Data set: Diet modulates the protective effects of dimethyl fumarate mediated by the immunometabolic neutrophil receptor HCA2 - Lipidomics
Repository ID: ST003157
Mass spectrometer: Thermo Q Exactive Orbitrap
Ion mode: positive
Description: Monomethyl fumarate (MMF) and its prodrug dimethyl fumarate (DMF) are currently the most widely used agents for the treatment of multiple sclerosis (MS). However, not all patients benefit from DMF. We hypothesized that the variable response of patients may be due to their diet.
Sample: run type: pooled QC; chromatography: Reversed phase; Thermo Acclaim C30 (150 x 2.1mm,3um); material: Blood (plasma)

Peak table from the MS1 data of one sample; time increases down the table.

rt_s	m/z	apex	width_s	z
91	324.000	2.4e5	58	-
91	497.146	2.3e5	7	-
91	467.270	2.2e5	10	-
91	670.428	1.9e5	7	-
91	754.984	1.9e5	7	-
91	405.945	1.4e5	19	-
93	504.168	2.8e6	9	1
93	250.176	6.4e5	9	-
93	492.190	5.2e5	10	-
93	321.240	4.0e5	7	-
93	439.275	2.7e5	12	-
93	536.332	2.0e5	10	-
93	909.074	1.9e5	4	-
93	871.335	1.6e5	10	-
93	412.243	1.6e5	6	-
93	780.336	1.4e5	6	-
93	931.087	1.3e5	7	-
93	531.126	1.2e5	6	-
94	490.194	8.2e5	10	-
94	512.331	7.6e5	12	1
94	501.286	6.1e5	9	1
94	353.227	3.6e5	12	1
94	331.043	2.2e5	17	-
94	279.092	2.1e5	7	-
94	295.225	1.9e5	16	-
94	310.233	1.7e5	7	-
94	456.329	1.3e5	9	-
94	611.726	1.3e5	6	-
94	276.074	1.1e5	7	-
96	289.105	3.1e5	10	-
96	389.154	2.7e5	10	1
96	464.280	2.7e5	12	-
96	335.146	2.0e5	9	-
96	798.508	1.5e5	13	-
96	315.078	1.4e5	20	-
96	500.302	1.2e5	9	-
96	763.972	1.1e5	13	-
97	534.313	1.6e5	10	-
97	772.927	1.1e5	9	1
99	347.015	2.4e5	32	-
99	756.954	2.2e5	39	1
99	586.190	2.0e5	10	-
100	582.196	7.4e5	12	1
100	538.347	1.8e5	13	1
100	435.212	1.2e5	9	-
100	560.331	1.2e5	28	-
100	720.007	1.1e5	15	-
102	753.472	2.7e5	21	-
102	316.164	1.1e5	10	-
102	761.323	1.1e5	13	-
105	344.277	5.9e5	11	1
105	379.128	3.5e5	11	1
106	409.254	8.7e5	13	1
106	425.228	3.7e5	11	1
106	358.199	2.7e5	10	1
107	422.264	1.4e5	9	1
109	462.256	1.0e6	10	1
109	676.196	3.4e5	12	1
109	674.199	2.8e5	11	1
109	478.230	2.7e5	10	1
110	540.364	1.6e5	11	1
113	370.293	2.7e5	11	1
115	466.291	1.6e5	12	1
117	878.566	1.1e5	37	-
118	335.218	3.2e5	11	1
118	413.285	1.4e5	11	1
118	768.200	1.4e5	12	1
118	484.252	1.3e5	11	1
118	489.208	1.2e5	11	1
120	439.276	5.2e5	10	-
126	305.246	1.3e5	10	1
130	455.271	2.2e6	10	1
130	564.304	4.5e5	13	1
130	394.330	3.3e5	13	1
130	567.326	1.5e5	10	-
130	505.230	1.3e5	10	1
132	542.322	2.9e6	12	1
132	372.309	7.4e5	10	1
135	492.307	2.7e5	22	-
135	383.202	1.3e5	8	-
136	556.278	1.9e5	12	-
138	490.288	3.6e6	10	1
138	540.303	1.8e6	12	1
138	431.215	1.1e6	10	1
138	481.230	6.6e5	9	1
138	739.493	6.4e5	16	1
138	506.262	4.7e5	10	1
138	500.311	2.8e5	12	1
138	835.289	2.0e5	11	1
138	857.270	1.7e5	11	1
138	835.041	1.5e5	11	-
138	1007.602	1.5e5	9	-
138	665.264	1.5e5	9	-
138	468.271	1.4e5	9	-
138	837.019	1.3e5	12	-
140	450.296	8.8e5	9	1
140	471.265	3.2e5	9	1
140	558.275	1.9e5	12	-
140	723.208	1.7e5	6	-
140	411.092	1.5e5	9	-
140	904.898	1.2e5	9	-
140	590.212	1.1e5	5	-
141	603.290	3.2e5	9	-
141	621.300	2.7e5	10	-
141	892.808	2.3e5	6	-
141	643.282	2.0e5	10	-
141	530.321	1.6e5	8	-
141	325.319	1.3e5	8	-
141	733.461	1.2e5	4	-
143	398.324	4.6e5	11	1
143	1057.618	4.4e5	10	1
143	983.603	3.1e5	10	1
143	506.322	2.9e5	11	1
143	744.466	1.8e5	6	-
143	961.620	1.6e5	4	-
143	723.461	1.5e5	4	-
143	679.436	1.3e5	41	-
143	678.678	1.2e5	13	-
143	796.165	1.2e5	12	-
143	848.530	1.2e5	12	-
143	861.206	1.1e5	9	-
144	1033.618	4.3e5	8	1
144	858.780	2.6e5	12	-
144	608.293	1.7e5	8	-
144	700.442	1.5e5	7	-
146	457.230	2.1e6	11	1
146	606.292	1.5e6	11	-
146	1009.618	1.3e6	7	1
146	532.277	6.9e5	11	-
146	448.339	3.6e5	11	-
146	745.975	1.9e5	10	-
146	627.385	1.8e5	8	-
148	1035.633	4.0e6	13	1
148	1013.651	3.4e6	15	1
148	531.245	2.3e6	9	1
148	1083.633	2.1e6	9	1
148	550.326	2.0e6	9	1
148	476.311	1.9e6	11	1
148	1157.649	1.1e6	7	-
148	987.636	8.6e5	8	-
148	584.291	4.6e5	13	-
148	898.559	4.4e5	27	-
148	810.841	3.5e5	5	1
148	805.498	3.1e5	7	-
148	734.969	2.8e5	7	-
148	658.306	2.7e5	8	-
148	689.685	2.6e5	8	-
148	861.303	2.4e5	7	-
148	885.558	2.2e5	11	-
150	1133.649	4.5e6	10	1
150	1059.633	3.6e6	13	1
150	512.332	3.0e6	13	1
150	424.339	8.6e5	10	-
150	534.314	4.3e5	10	-
152	1037.650	4.3e6	11	1
152	582.292	3.2e6	13	-
152	884.218	1.1e6	20	-
152	526.291	8.6e5	11	-
152	869.207	8.5e5	19	-
152	634.305	8.3e5	11	-
152	1125.623	8.0e5	11	1
152	891.799	7.3e5	26	-
152	766.478	4.8e5	8	-
154	1153.635	1.6e6	11	1
154	1086.151	1.6e6	10	-
154	1102.623	1.6e6	10	1
154	1629.982	1.4e6	10	-
154	1101.620	1.4e6	15	-
154	913.568	9.9e5	18	-
154	915.072	8.9e5	22	-
154	911.318	7.7e5	11	-
154	813.983	7.4e5	18	2
154	898.893	6.2e5	23	-
154	942.918	5.5e5	26	-
154	883.883	4.1e5	28	-
157	1604.979	4.3e6	11	1
157	520.305	3.8e6	13	-
157	1073.649	2.4e6	11	2
157	1091.128	1.1e6	14	-
157	1050.652	8.6e5	18	-
157	1161.574	8.6e5	13	-
157	925.070	7.6e5	19	-
157	844.528	7.1e5	40	-
157	891.552	6.1e5	18	2
157	914.822	6.0e5	24	2
157	1025.648	5.8e5	16	-
157	903.057	4.8e5	26	2
157	809.489	4.6e5	26	-
157	936.077	4.4e5	23	-
160	482.322	5.1e6	13	1
160	502.290	3.1e6	14	-
160	1129.636	2.4e6	13	1
160	1077.622	2.4e6	14	1
160	1001.653	1.7e6	9	-
160	869.542	9.8e5	16	-
160	1021.621	9.1e5	12	-
160	865.337	8.5e5	16	-
160	839.857	7.9e5	26	3
160	604.288	7.8e5	13	-
160	871.045	5.8e5	24	-
